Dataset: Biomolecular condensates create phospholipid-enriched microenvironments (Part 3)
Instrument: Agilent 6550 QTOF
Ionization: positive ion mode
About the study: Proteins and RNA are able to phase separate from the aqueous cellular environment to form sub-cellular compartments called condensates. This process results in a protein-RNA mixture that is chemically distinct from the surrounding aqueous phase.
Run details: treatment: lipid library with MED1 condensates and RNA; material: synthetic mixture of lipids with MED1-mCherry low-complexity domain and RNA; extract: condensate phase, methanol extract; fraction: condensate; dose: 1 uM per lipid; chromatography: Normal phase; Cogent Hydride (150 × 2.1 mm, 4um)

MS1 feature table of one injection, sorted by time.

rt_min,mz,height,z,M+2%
9.28,261.145,1.7e4,-,-
9.28,411.285,1.1e4,-,-
9.28,332.109,9.4e3,-,-
9.28,367.224,8.0e3,-,-
9.28,416.225,7.6e3,-,-
9.28,452.483,6.4e3,-,-
9.28,721.507,5.9e3,-,-
9.28,292.275,5.4e3,-,-
9.30,106.049,3.7e4,-,-
9.30,473.265,2.2e4,-,-
9.30,398.220,1.1e4,-,-
9.30,424.451,8.1e3,-,-
9.30,263.123,6.7e3,-,-
9.31,446.260,1.7e4,-,-
9.31,666.274,1.7e4,-,-
9.33,291.267,3.0e4,-,-
9.33,784.490,3.0e4,1,-
9.35,505.472,3.8e4,-,-
9.35,858.329,2.3e4,-,-
9.35,401.263,1.7e4,-,-
9.36,412.279,1.7e4,-,-
9.38,532.301,3.1e4,-,-
9.40,354.012,2.5e4,-,-
9.41,568.372,3.9e4,-,-
9.53,655.124,2.6e4,-,-
9.54,345.069,2.2e4,-,-
9.60,326.378,2.5e4,-,-
9.61,370.368,2.6e4,-,-
9.63,130.050,2.0e4,-,-
9.69,312.326,2.4e4,-,-
9.71,306.130,4.1e4,-,-
9.71,828.517,1.8e4,-,-
9.74,163.086,4.0e4,-,-
9.74,323.135,3.0e4,-,-
9.74,107.049,2.4e4,-,-
9.76,124.086,3.6e4,-,-
9.76,284.295,2.8e4,-,-
9.76,209.118,2.1e4,-,-
9.76,122.060,1.9e4,-,-
9.78,314.305,4.2e4,-,-
9.79,326.204,2.8e4,-,-
9.79,358.365,2.4e4,-,-
9.79,208.119,2.1e4,-,-
9.79,132.102,1.6e4,-,-
9.83,302.197,2.5e4,-,-
9.83,191.103,2.5e4,-,-
9.84,258.279,1.5e4,-,-
9.84,208.170,1.2e4,-,-
9.86,286.274,2.4e4,-,-
9.88,244.206,3.8e4,-,-
9.88,370.091,2.5e4,-,-
9.88,247.093,2.5e4,-,-
9.88,186.088,2.3e4,-,-
9.88,330.336,1.8e4,-,-
9.89,159.076,3.4e4,-,-
9.89,428.374,2.0e4,-,-
9.89,281.295,1.4e4,-,-
9.89,165.113,1.1e4,-,-
9.91,246.108,2.6e4,-,-
9.91,374.342,1.5e4,-,-
9.91,902.554,1.4e4,-,-
9.91,275.136,1.3e4,-,-
9.93,460.294,1.5e4,-,-
9.93,244.263,1.4e4,-,-
9.93,143.081,1.2e4,-,-
9.94,228.232,1.8e4,-,-
9.96,637.136,2.6e4,-,-
9.96,362.327,1.8e4,-,-
9.96,368.425,1.4e4,-,-
9.97,400.378,2.7e4,-,-
9.97,254.175,1.2e4,-,-
9.99,302.306,2.1e4,-,-
9.99,258.242,1.7e4,-,-
10.01,262.180,4.1e4,-,-
10.03,346.022,4.2e4,-,-
10.03,398.363,1.9e4,-,-
10.03,323.270,1.4e4,-,-
10.03,353.236,1.3e4,-,-
10.03,411.286,1.0e4,-,-
10.04,214.180,3.3e4,-,-
10.04,367.148,2.9e4,-,-
10.04,310.120,2.2e4,-,-
10.04,137.096,2.0e4,-,-
10.04,291.012,1.4e4,-,-
10.04,872.543,1.2e4,-,-
10.04,445.290,1.2e4,-,-
10.04,121.051,9.6e3,-,-
10.06,473.265,2.9e4,-,-
10.06,222.116,2.2e4,-,-
10.06,283.204,2.0e4,-,-
10.06,219.138,1.9e4,-,-
10.06,195.186,1.6e4,-,-
10.06,331.100,1.5e4,-,-
10.06,209.154,1.4e4,-,-
10.06,193.159,1.2e4,-,-
10.06,252.240,1.1e4,-,-
10.07,372.347,3.2e4,-,-
10.07,242.284,3.1e4,-,-
10.07,226.152,3.0e4,-,-
10.07,237.222,2.6e4,-,-
10.07,312.190,2.5e4,-,-
10.07,226.180,2.3e4,-,-
10.07,461.359,2.0e4,-,-
10.07,209.193,1.4e4,-,-
10.07,263.235,1.3e4,-,-
10.07,317.057,1.2e4,-,-
10.07,200.201,1.1e4,-,-
10.11,291.130,1.8e4,-,-
10.12,185.056,1.4e4,-,-
10.14,224.128,1.5e4,-,-
10.14,319.167,1.3e4,-,-
10.14,367.169,1.1e4,-,-
10.16,309.253,3.6e4,-,-
10.16,185.092,1.5e4,-,-
10.16,824.429,1.4e4,-,-
10.17,282.207,4.2e4,-,-
10.17,370.245,2.8e4,-,-
10.17,482.308,2.6e4,2,-
10.17,518.322,2.2e4,-,-
10.17,181.170,1.9e4,-,-
10.17,946.579,1.4e4,-,-
10.17,139.087,1.4e4,-,-
10.19,412.281,3.3e4,1,-
10.21,810.414,2.7e4,1,-
10.21,213.193,2.2e4,-,-
10.21,309.215,2.2e4,-,-
10.21,211.180,2.0e4,-,-
10.21,197.153,1.4e4,-,-
10.21,212.119,1.4e4,-,-
10.21,253.190,9.4e3,-,-
10.22,379.183,1.5e4,-,-
10.22,371.254,1.4e4,-,-
10.22,235.170,1.3e4,-,-
10.22,371.289,9.1e3,-,-
10.22,220.170,8.8e3,-,-
10.24,367.094,3.4e4,-,-
10.24,257.933,3.1e4,-,-
10.24,246.242,1.4e4,-,-
10.24,116.070,9.7e3,-,-
10.24,318.299,9.0e3,-,-
10.24,343.259,8.7e3,-,-
10.26,167.154,3.2e4,-,-
10.27,199.120,3.4e4,-,-
10.29,199.179,1.7e4,-,-
10.29,306.264,1.7e4,-,-
10.31,281.221,1.9e4,-,-
10.32,182.190,2.4e4,-,-
10.32,825.088,1.3e4,-,-
10.34,153.138,2.6e4,-,-
10.37,317.068,2.7e4,-,-
10.39,316.074,4.1e4,-,-
10.39,921.221,3.4e4,-,-
10.39,185.165,3.3e4,-,-
10.39,629.133,2.2e4,-,-
10.39,369.384,2.1e4,-,-
10.39,504.320,1.7e4,-,-
10.40,899.249,4.4e4,1,-
10.42,371.075,2.1e4,-,-
10.42,143.081,2.0e4,-,-
10.44,222.149,2.9e4,-,-
10.46,171.149,2.7e4,-,-
10.47,253.191,3.3e4,-,-
10.49,478.329,2.4e4,-,-
10.49,211.187,1.7e4,-,-
10.51,157.133,2.6e4,-,-
10.51,166.108,1.9e4,-,-
10.51,97.076,1.8e4,-,-
10.52,115.123,4.3e4,-,-
10.52,212.176,3.8e4,-,-
10.52,102.127,3.6e4,-,-
10.52,1113.472,2.8e4,-,-
10.52,384.256,2.4e4,-,-
10.52,257.173,1.8e4,-,-
10.54,239.211,3.6e4,-,-
10.54,379.183,3.6e4,-,-
10.54,412.282,3.2e4,-,-
10.54,104.070,3.0e4,-,-
10.54,176.140,2.4e4,-,-
10.54,473.265,2.1e4,-,-
10.54,129.102,2.1e4,-,-
10.54,225.196,1.8e4,-,-
10.54,283.202,1.6e4,-,-
10.55,187.071,4.1e4,-,-
10.55,461.359,1.6e4,-,-
10.55,725.262,1.5e4,-,-
10.57,629.151,4.1e4,-,-
10.57,189.087,3.6e4,-,-
10.57,440.277,2.9e4,-,-
10.60,682.186,2.4e4,-,-
10.62,937.207,2.9e4,-,-
10.62,681.189,2.5e4,-,-
10.62,645.117,2.4e4,-,-
10.65,953.173,4.2e4,-,-
10.97,624.139,2.8e4,-,-
11.02,548.347,2.9e4,2,-
11.07,310.261,1.4e4,-,-
11.13,279.207,1.7e4,-,-
11.18,176.140,3.5e4,-,-
11.20,180.102,1.8e4,-,-
11.22,201.087,1.5e4,-,-
11.27,131.082,1.1e4,-,-
11.37,191.103,4.1e4,-,-
11.58,412.281,2.1e4,-,-
11.66,473.265,1.8e4,-,-
11.76,448.140,1.9e4,-,-
11.76,215.151,1.5e4,-,-
11.78,291.267,9.7e3,-,-
11.81,143.082,2.0e4,-,-
11.88,279.206,1.7e4,-,-
11.88,60.044,1.5e4,-,-
11.98,461.359,1.5e4,-,-
12.03,247.167,2.2e4,-,-
12.06,173.092,3.7e4,-,-
12.06,102.055,2.4e4,-,-
12.06,159.076,1.9e4,-,-
12.08,131.082,2.4e4,-,-
12.08,379.183,1.3e4,-,-
12.08,235.138,1.0e4,-,-
12.13,241.216,8.5e3,-,-
12.16,367.094,3.5e4,-,-
12.18,186.088,1.9e4,-,-
12.19,201.135,1.5e4,-,-
12.21,680.928,3.2e4,2,-
12.21,343.111,1.7e4,-,-
12.22,282.229,3.3e4,-,-
12.22,146.117,1.5e4,-,-
12.26,183.149,3.3e4,-,-
12.31,161.096,1.2e4,-,-
12.31,209.190,9.9e3,-,-
12.42,702.439,3.6e4,2,-
12.44,213.158,1.4e4,-,-
12.44,420.332,1.1e4,-,-
12.44,209.154,9.6e3,-,-
12.49,309.206,1.0e4,-,-
12.51,185.140,9.8e3,-,-
12.54,371.253,1.6e4,-,-
12.54,353.235,1.3e4,-,-
12.61,724.452,2.5e4,2,-
12.62,209.190,9.2e3,-,-
12.72,252.240,1.2e4,-,-
12.74,370.243,4.1e4,-,-
12.74,336.236,1.2e4,-,-
12.75,922.010,1.2e4,-,-
12.84,746.465,1.9e4,2,-
12.84,171.125,1.7e4,-,-
12.85,263.236,1.4e4,-,-
12.85,209.190,1.1e4,-,-
12.90,384.257,3.1e4,-,-
12.99,768.479,9.8e3,-,-
13.04,420.332,1.1e4,-,-
13.04,922.010,1.0e4,-,-
13.09,269.139,9.7e3,-,-
13.12,209.153,1.1e4,-,-
13.22,309.206,1.2e4,-,-
13.33,138.091,1.3e4,-,-
13.35,291.266,1.1e4,-,-
13.38,233.114,1.2e4,-,-
13.45,203.105,2.4e4,-,-
13.60,236.096,1.2e4,-,-
13.96,398.074,1.4e4,-,-
13.99,323.135,3.0e4,-,-
14.18,365.255,3.9e4,-,-
14.18,252.241,1.2e4,-,-
14.18,83.060,1.1e4,-,-
14.19,112.087,3.7e4,-,-
14.19,449.147,2.9e4,-,-
14.19,42.032,2.6e4,-,-
14.19,58.064,1.5e4,-,-
14.19,555.318,1.3e4,-,-
14.19,481.302,1.2e4,-,-
14.21,450.307,3.6e4,-,-
14.24,449.277,1.7e4,-,-
14.24,279.205,1.3e4,-,-
14.26,235.171,1.7e4,-,-
14.26,279.160,1.6e4,-,-
14.59,371.075,3.7e4,-,-
14.61,175.108,2.0e4,-,-
14.76,147.113,2.2e4,-,-
14.82,235.170,1.6e4,-,-
14.95,309.206,1.8e4,-,-
14.99,310.122,3.5e4,-,-
15.07,261.108,2.1e4,-,-
15.29,306.130,2.9e4,-,-
15.68,238.116,2.8e4,-,-
15.77,279.160,1.6e4,-,-
15.78,131.081,2.5e4,-,-
15.80,119.082,2.8e4,-,-
16.28,269.139,1.2e4,-,-
16.36,141.113,9.6e3,-,-
16.36,630.156,8.3e3,-,-
16.41,629.152,3.3e4,-,-
16.54,352.155,1.6e4,-,-
16.54,323.185,6.6e3,-,-
16.54,269.248,6.5e3,-,-
16.56,407.073,1.0e4,-,-
16.69,185.164,1.3e4,-,-
16.72,173.091,7.3e3,-,-
16.76,227.160,6.7e3,-,-
16.77,651.134,2.5e4,-,-
16.82,652.138,6.8e3,-,-
16.84,379.182,1.1e4,-,-
16.86,328.112,1.7e4,-,-
16.96,673.116,1.9e4,-,-
16.97,412.281,1.4e4,-,-
16.99,413.276,5.3e3,-,-
17.02,60.044,6.0e3,-,-
17.02,395.255,5.4e3,-,-
17.04,313.197,5.8e3,-,-
17.04,291.230,4.0e3,-,-
17.05,368.255,3.8e4,-,-
17.07,359.184,4.4e3,-,-
17.09,335.331,4.8e3,-,-
17.09,399.319,3.3e3,-,-
17.11,309.041,1.1e4,-,-
17.11,665.150,5.3e3,-,-
17.11,247.226,4.5e3,-,-
17.12,285.242,4.1e3,-,-
17.12,413.335,3.5e3,-,-
17.12,263.162,2.6e3,-,-
17.14,473.265,1.0e4,-,-
17.14,355.293,5.0e3,-,-
17.14,340.082,3.5e3,-,-
17.14,1031.153,2.9e3,-,-
17.15,411.286,6.3e3,-,-
17.15,251.161,4.2e3,-,-
17.15,208.170,3.1e3,-,-
17.15,400.254,2.7e3,-,-
17.15,155.107,2.6e3,-,-
17.15,322.294,2.5e3,-,-
17.17,368.096,7.3e3,-,-
17.17,340.215,3.8e3,-,-
17.17,323.219,3.6e3,-,-
17.17,303.159,3.0e3,-,-
17.19,217.082,2.9e3,-,-
17.19,344.224,2.8e3,-,-
17.19,308.186,2.2e3,-,-
17.20,296.207,5.3e3,-,-
17.20,213.112,2.8e3,-,-
17.20,259.162,2.7e3,-,-
17.20,385.339,2.2e3,-,-
17.20,207.174,2.0e3,-,-
17.22,363.321,3.1e3,-,-
17.22,327.079,3.0e3,-,-
17.22,427.352,2.8e3,-,-
17.22,341.304,2.4e3,-,-
17.22,321.276,2.4e3,-,-
17.22,171.102,2.1e3,-,-
17.22,155.072,2.0e3,-,-
17.22,356.322,1.9e3,-,-
17.24,696.101,4.3e3,-,-
17.24,219.102,3.7e3,-,-
17.25,299.225,6.2e3,-,-
17.25,132.066,4.8e3,-,-
17.25,275.257,3.4e3,-,-
17.25,397.342,2.7e3,-,-
17.25,428.284,2.4e3,-,-
17.25,145.097,2.2e3,-,-
17.25,298.207,2.0e3,-,-
17.27,260.165,2.9e3,-,-
17.27,308.301,2.4e3,-,-
17.27,303.228,2.3e3,-,-
17.29,271.226,3.8e3,-,-
17.29,273.215,3.3e3,-,-
17.29,357.312,2.8e3,-,-
17.29,387.251,2.0e3,-,-
17.29,342.197,2.0e3,-,-
17.29,387.322,1.8e3,-,-
17.30,335.182,9.5e3,-,-
17.30,328.254,2.5e3,-,-
17.30,201.149,2.3e3,-,-
17.30,211.170,2.0e3,-,-
17.30,292.278,2.0e3,-,-
17.32,324.002,4.0e3,-,-
17.32,748.483,2.7e3,-,-
17.32,318.915,2.5e3,-,-
17.32,355.323,2.5e3,-,-
17.32,286.207,2.4e3,-,-
17.32,675.468,2.3e3,-,-
17.32,345.239,2.3e3,-,-
17.32,397.266,2.1e3,-,-
17.32,208.134,1.9e3,-,-
17.34,176.139,9.2e3,-,-
17.34,303.268,2.6e3,-,-
17.34,256.191,2.6e3,-,-
17.34,451.316,2.6e3,-,-
17.34,372.321,2.3e3,-,-
17.34,191.143,2.1e3,-,-
17.35,385.304,3.5e3,-,-
17.35,278.263,2.9e3,-,-
17.35,363.286,2.6e3,-,-
17.35,275.236,2.4e3,-,-
17.35,300.224,2.3e3,-,-
17.37,341.240,2.9e3,-,-
17.37,1018.119,2.3e3,-,-
17.37,286.238,2.2e3,-,-
17.37,207.136,1.9e3,-,-
17.37,252.162,1.8e3,-,-
17.39,283.263,5.5e3,-,-
17.39,194.118,3.9e3,-,-
17.39,705.048,2.4e3,-,-
